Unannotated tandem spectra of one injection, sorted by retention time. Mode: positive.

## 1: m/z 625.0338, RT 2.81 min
>40%: 622.0294
10-40%: 623.0317, 540.0065
<10%: 558.0166, 477.9886, 541.0069, 393.9725, 475.9939, 455.9836, 331.9529

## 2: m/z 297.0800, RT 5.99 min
>40%: 283.0303, 266.9996
10-40%: 225.0448, 284.0307, 267.9989, 281.0545, 247.0152, 227.0234, 285.0273, 226.0434

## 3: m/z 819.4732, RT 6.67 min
>40%: 421.2326, 184.0737
10-40%: 321.1433, 422.2328
<10%: 185.0751, 184.0341, 478.3268, 86.0979, 146.9786, 423.2407

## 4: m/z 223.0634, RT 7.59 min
>40%: 209.0152, 191.0010, 191.9940, 210.0080, 207.0326
10-40%: 169.0340, 193.0016, 96.9397, 208.9810, 171.0175

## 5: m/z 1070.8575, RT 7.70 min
>40%: 496.3571
10-40%: 497.3581, 1070.8573
<10%: 498.3563, 437.2813, 478.3371, 576.4966

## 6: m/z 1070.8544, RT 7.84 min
>40%: 496.3572
10-40%: 497.3584, 1070.8522
<10%: 498.3559, 184.0753, 575.4966, 496.2637, 437.2821

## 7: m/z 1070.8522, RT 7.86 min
>40%: 496.3580
10-40%: 497.3652, 1070.8606
<10%: 498.3570, 437.2928, 496.2313, 184.0734

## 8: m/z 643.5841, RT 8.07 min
>40%: 171.0142
10-40%: 391.3043, 172.0123
<10%: 392.3001, 391.2601, 155.0190, 156.0129, 153.0045, 374.2897, 121.0086

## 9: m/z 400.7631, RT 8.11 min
>40%: 184.0737
10-40%: 337.1942, 124.9982, 331.2134
<10%: 258.0073, 115.9641, 264.2688, 235.0427, 154.9928, 207.0019

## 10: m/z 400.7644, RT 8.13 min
>40%: 184.0721
10-40%: 185.0773, 125.0005, 86.0950, 337.2051
<10%: 163.0155, 140.9847, 115.9642, 109.0986, 237.9993

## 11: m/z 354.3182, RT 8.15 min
>40%: 184.0726, 264.2694
10-40%: 124.9992, 265.2706, 117.0740
<10%: 131.0879, 147.0838, 161.0972, 313.2857, 185.0737

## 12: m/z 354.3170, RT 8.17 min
>40%: 184.0727
10-40%: 264.2662, 124.9971, 117.0706
<10%: 265.2783, 236.2418, 99.0629, 131.0901, 136.0830, 132.0897

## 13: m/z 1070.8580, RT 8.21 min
>40%: 496.3573
10-40%: 497.3604, 1070.8528
<10%: 498.3611, 437.2817, 575.5074

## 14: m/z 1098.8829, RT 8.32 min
>40%: 496.3563
10-40%: 497.3610, 1098.8832
<10%: 498.3604, 1096.8768, 437.2832, 438.2882, 496.2590, 147.0470

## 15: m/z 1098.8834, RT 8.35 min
>40%: 496.3565
10-40%: 497.3568, 1098.8796
<10%: 498.3604, 1096.8760, 437.2806, 496.2721, 184.0728, 499.3595, 497.2941

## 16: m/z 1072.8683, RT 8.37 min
>40%: 496.3569
10-40%: 497.3596, 1072.8662
<10%: 1070.8536, 498.3593, 437.2840

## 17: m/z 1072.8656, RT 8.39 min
>40%: 496.3568
10-40%: 497.3596, 1072.8662
<10%: 498.3607, 1070.8550, 437.2825

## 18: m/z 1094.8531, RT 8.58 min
>40%: 496.3570
10-40%: 497.3602, 1094.8547
<10%: 498.3599, 437.2827

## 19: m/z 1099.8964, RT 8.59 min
>40%: 496.3571, 497.3593
10-40%: 498.3615, 1099.8933
<10%: 1097.8662, 1096.8617, 437.2786, 499.3541, 1095.8475

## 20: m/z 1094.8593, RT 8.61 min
>40%: 496.3572
10-40%: 497.3615, 1094.8507
<10%: 498.3589, 437.2825

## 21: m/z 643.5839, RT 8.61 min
>40%: 171.0149
10-40%: 391.3018, 155.0176, 643.5826, 153.0016, 121.0105, 392.3004
<10%: 172.0140, 113.0608, 407.3231

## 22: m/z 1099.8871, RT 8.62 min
>40%: 496.3573, 497.3604
10-40%: 498.3591, 1099.8893
<10%: 1096.8635, 1097.8789, 499.3565, 437.2824, 1095.8638

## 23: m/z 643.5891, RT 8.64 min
>40%: 171.0128
10-40%: 391.3068, 155.0204, 153.0010
<10%: 121.0110, 392.3035, 172.0176, 137.0125, 173.0088, 643.5963

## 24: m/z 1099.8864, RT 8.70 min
>40%: 496.3573, 497.3580
10-40%: 498.3595, 1099.8883
<10%: 1096.8588, 1097.8644, 1095.8506, 499.3588, 437.2820

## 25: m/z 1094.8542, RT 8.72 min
>40%: 496.3572
10-40%: 497.3598, 1094.8511
<10%: 498.3590, 437.2864

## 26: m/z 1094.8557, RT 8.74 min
>40%: 496.3574
10-40%: 497.3598, 1094.8519
<10%: 498.3612, 437.2826

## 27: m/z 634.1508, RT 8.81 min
>40%: 634.1511
10-40%: 357.0648, 227.0407, 302.0599, 358.0637, 300.0597, 287.0055, 223.0627, 225.0580, 359.0642

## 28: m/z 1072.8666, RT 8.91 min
>40%: 496.3582
10-40%: 497.3605, 1072.8677, 498.3611
<10%: 1070.8491, 437.2874

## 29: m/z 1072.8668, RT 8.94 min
>40%: 496.3569
10-40%: 497.3574, 1072.8574, 498.3597, 1070.8641
<10%: 437.3015, 496.2589, 147.0482, 438.2881

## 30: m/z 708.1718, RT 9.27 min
>40%: 708.1711
10-40%: 357.0676, 184.0725, 358.0672, 361.0271, 301.0601, 356.0690, 223.0641, 355.0681, 287.0066

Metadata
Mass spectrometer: maXis
Run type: blank
Study: S aureus infection biomarkers
Repository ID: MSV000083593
